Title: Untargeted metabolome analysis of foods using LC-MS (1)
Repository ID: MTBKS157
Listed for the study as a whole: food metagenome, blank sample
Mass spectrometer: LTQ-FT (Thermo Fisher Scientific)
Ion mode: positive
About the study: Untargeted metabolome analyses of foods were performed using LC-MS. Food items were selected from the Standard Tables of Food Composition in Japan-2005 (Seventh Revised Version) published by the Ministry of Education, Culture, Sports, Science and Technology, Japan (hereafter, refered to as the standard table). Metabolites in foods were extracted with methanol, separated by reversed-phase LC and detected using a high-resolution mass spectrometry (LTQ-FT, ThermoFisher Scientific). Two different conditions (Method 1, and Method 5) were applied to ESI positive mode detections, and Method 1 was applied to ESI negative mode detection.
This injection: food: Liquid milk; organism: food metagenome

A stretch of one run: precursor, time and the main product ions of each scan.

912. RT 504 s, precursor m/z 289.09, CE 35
127.096 22%
144.871 10%
171.081 7%
180.948 3%
187.133 8%
211.127 8%
216.757 4%
225.131 4%
231.163 3%
242.934 5%
245.250 6%
247.957 7%
252.987 23%
270.989 100%
280.778 6%

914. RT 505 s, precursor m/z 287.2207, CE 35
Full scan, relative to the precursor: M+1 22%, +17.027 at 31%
198.977 100%
229.102 34%
245.967 54%
270.144 15%

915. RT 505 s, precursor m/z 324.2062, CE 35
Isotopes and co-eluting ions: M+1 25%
127.143 5%
184.101 4%
198.821 4%
213.047 5%
215.129 4%
223.037 6%
225.091 3%
235.851 4%
261.102 3%
268.264 25%
269.304 100%
271.115 23%
288.772 39%
296.842 3%
306.994 11%

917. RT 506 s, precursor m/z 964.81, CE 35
619.396 65%
874.453 100%

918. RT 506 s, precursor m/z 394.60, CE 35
274.190 36%
321.869 82%
349.966 16%
377.084 100%

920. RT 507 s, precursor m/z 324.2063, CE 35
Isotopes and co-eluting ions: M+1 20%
212.153 4%
268.203 100%

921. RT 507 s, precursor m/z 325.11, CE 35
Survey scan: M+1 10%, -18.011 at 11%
162.819 3%
181.073 2%
212.911 2%
252.881 3%
259.067 2%
268.115 85%
269.218 100%
271.093 4%
288.299 6%
288.942 42%
307.063 4%

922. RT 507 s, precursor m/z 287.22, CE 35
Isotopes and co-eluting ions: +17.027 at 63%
90.996 29%
148.982 35%
161.005 27%
175.085 9%
199.252 61%
224.912 19%
239.095 21%
240.806 57%
243.160 53%
245.147 19%
245.791 17%
269.225 100%

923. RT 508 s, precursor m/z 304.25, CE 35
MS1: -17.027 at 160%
176.096 3%
177.164 3%
183.016 4%
198.093 8%
199.025 4%
218.927 5%
226.232 4%
244.809 9%
247.105 5%
257.943 19%
258.813 12%
262.874 100%
263.820 46%
280.974 13%
283.133 3%
286.112 8%
286.922 85%
292.014 2%

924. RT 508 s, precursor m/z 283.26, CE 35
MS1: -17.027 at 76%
106.996 4%
108.990 3%
121.038 7%
125.153 3%
127.132 4%
149.038 4%
161.055 3%
163.190 3%
165.162 3%
173.040 4%
183.111 4%
191.199 10%
226.930 6%
228.268 4%
237.139 6%
239.232 4%
240.916 7%
241.783 6%
247.206 56%
253.318 5%
265.208 100%
271.188 7%

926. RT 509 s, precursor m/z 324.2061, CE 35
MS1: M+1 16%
212.071 2%
268.113 100%

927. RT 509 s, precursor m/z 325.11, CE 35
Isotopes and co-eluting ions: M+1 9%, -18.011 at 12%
162.870 2%
258.979 6%
268.127 56%
269.249 100%
271.030 6%
287.997 2%
288.953 35%
307.135 4%

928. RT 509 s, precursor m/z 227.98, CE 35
186.905 100%
210.035 2%

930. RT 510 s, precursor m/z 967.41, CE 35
451.468 100%
907.644 69%

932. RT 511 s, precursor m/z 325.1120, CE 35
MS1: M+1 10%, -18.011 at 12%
162.982 5%
212.059 4%
253.049 4%
259.047 3%
268.167 95%
269.233 100%
271.027 7%
289.012 26%
307.131 5%

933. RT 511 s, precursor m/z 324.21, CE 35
212.170 3%
268.207 100%

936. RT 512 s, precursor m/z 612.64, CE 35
451.533 28%
515.742 100%

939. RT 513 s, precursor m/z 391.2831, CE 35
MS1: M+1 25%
149.014 100%
150.024 39%
167.060 14%
260.202 28%
260.860 11%
261.824 18%
278.905 50%
280.147 10%
371.906 11%
374.051 30%
375.140 14%

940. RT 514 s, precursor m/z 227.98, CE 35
186.906 100%

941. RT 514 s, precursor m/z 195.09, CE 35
88.888 18%
107.022 3%
133.060 8%
137.975 100%
150.846 8%
154.094 2%
162.979 3%
176.970 6%

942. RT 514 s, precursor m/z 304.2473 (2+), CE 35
258.391 61%
259.204 19%
262.908 57%
263.773 31%
274.350 16%
275.932 17%
280.679 13%
281.774 24%
286.310 100%
286.966 100%

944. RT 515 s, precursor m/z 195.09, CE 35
116.982 3%
121.007 2%
133.026 6%
138.024 100%
138.903 6%
151.013 7%
162.926 2%
177.093 14%
182.871 2%

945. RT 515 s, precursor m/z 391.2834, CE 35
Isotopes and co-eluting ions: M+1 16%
148.968 70%
149.970 79%
167.078 100%
167.955 69%
231.865 25%
279.887 48%
301.784 37%
346.040 65%

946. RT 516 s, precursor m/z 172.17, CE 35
120.946 5%
130.850 100%
136.138 2%
151.076 9%
153.874 7%
154.944 3%

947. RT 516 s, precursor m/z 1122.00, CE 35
543.144 3%
554.131 2%
555.262 3%
561.935 4%
565.989 3%
567.254 3%
653.899 6%
655.208 3%
665.902 6%
667.174 2%
723.955 3%
758.183 3%
777.770 6%
790.064 6%
857.855 5%
877.942 17%
879.222 14%
890.179 29%
958.182 3%
990.091 100%
991.061 13%
1090.865 4%

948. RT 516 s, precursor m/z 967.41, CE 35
876.633 100%
940.337 58%

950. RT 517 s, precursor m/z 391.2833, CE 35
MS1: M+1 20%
113.083 46%
120.980 10%
140.045 8%
149.044 74%
149.969 100%
166.943 81%
167.849 12%
248.163 16%
262.838 10%
279.843 93%
280.743 31%
311.041 22%
318.252 7%
374.141 19%

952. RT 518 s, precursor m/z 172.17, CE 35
113.089 4%
130.845 100%
152.007 4%
154.047 3%
154.845 3%
160.862 4%

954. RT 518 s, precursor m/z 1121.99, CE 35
678.392 15%
766.323 30%
778.147 42%
878.105 18%
890.127 48%
989.951 100%

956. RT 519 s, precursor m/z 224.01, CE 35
159.210 2%
178.059 5%
182.911 100%
192.952 7%
207.071 35%
208.109 3%
214.901 2%
218.094 18%

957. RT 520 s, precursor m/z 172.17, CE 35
59.940 5%
81.960 5%
130.902 100%
138.984 5%
143.985 5%
153.095 4%
154.011 4%
157.059 4%
160.884 3%

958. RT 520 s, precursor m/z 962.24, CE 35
756.465 18%
778.480 15%
890.331 69%
920.585 100%
935.565 66%

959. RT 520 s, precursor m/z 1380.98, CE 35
662.491 82%
762.507 100%
854.915 48%

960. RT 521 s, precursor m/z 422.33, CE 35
239.419 17%
280.263 30%
391.294 100%

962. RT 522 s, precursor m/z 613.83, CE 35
582.689 100%

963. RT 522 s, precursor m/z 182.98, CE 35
141.923 100%

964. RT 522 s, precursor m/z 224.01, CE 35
73.910 3%
84.116 5%
138.918 3%
149.160 7%
167.179 7%
182.871 100%
190.244 5%
201.017 7%
203.190 49%
206.241 25%
207.113 85%
208.069 5%
211.126 7%
218.760 7%

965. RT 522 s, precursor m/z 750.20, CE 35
673.177 75%
685.897 100%

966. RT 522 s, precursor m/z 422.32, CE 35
380.998 100%

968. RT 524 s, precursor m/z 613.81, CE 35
595.307 100%

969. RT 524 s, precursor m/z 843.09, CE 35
670.125 100%
764.445 61%

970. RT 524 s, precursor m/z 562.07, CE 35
515.559 100%

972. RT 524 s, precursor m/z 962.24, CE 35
610.284 52%
811.060 50%
925.724 15%
953.699 100%

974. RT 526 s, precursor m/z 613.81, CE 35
564.901 100%
567.954 11%

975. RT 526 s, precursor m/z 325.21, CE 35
126.892 2%
199.029 4%
252.858 3%
258.775 6%
268.145 21%
269.179 100%
271.075 7%
288.240 6%
288.967 27%
307.015 2%
318.691 3%

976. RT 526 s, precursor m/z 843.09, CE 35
688.711 100%
805.192 26%

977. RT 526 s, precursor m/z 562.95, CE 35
208.187 100%
545.067 94%

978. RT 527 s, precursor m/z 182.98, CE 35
141.848 100%

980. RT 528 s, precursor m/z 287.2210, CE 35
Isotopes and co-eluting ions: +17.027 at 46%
149.139 65%
188.928 4%
223.217 13%
224.850 58%
227.105 14%
240.956 16%
245.917 45%
250.938 5%
263.778 6%
269.197 39%
270.028 14%
280.936 100%

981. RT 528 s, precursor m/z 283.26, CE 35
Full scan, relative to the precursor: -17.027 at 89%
142.911 17%
177.062 2%
191.136 8%
241.967 16%
247.068 37%
265.321 100%
277.063 4%

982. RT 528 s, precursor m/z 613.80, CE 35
267.779 100%
549.018 78%

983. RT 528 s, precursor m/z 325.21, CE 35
144.841 4%
162.816 7%
241.117 3%
258.913 3%
267.159 2%
269.307 100%
270.924 4%
288.845 31%
307.077 2%

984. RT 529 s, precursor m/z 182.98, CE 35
141.916 100%
164.992 2%

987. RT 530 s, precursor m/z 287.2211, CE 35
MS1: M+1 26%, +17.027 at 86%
124.951 44%
126.933 6%
163.175 28%
174.978 19%
196.911 16%
198.979 51%
225.152 13%
227.046 31%
241.173 6%
243.038 8%
246.252 38%
250.779 14%
263.819 6%
269.135 100%

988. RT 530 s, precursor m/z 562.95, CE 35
324.363 17%
515.113 13%
542.475 14%
545.989 100%
554.499 27%

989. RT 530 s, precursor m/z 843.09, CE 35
799.747 100%

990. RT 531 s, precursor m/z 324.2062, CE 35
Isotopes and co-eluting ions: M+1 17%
213.148 2%
253.135 5%
268.208 40%
269.238 100%
270.850 3%
288.846 36%

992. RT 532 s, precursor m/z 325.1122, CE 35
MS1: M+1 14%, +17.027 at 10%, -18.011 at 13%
144.883 3%
268.255 49%
269.182 100%
271.062 16%
288.749 41%
307.018 4%

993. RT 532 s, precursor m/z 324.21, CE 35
212.110 4%
268.217 100%

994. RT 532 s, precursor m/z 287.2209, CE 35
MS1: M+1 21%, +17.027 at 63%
225.027 21%
241.190 23%
246.054 99%
269.118 100%
271.894 96%

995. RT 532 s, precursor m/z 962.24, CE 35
364.314 28%
602.895 100%

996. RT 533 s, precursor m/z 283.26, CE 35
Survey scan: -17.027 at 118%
106.984 5%
124.978 7%
135.141 2%
137.058 6%
142.893 4%
150.829 3%
154.937 6%
172.988 9%
180.963 8%
205.093 2%
212.938 2%
239.254 6%
242.010 13%
254.109 4%
255.199 6%
263.001 11%
265.266 100%
277.194 35%

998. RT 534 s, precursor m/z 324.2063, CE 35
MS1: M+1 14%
268.139 100%
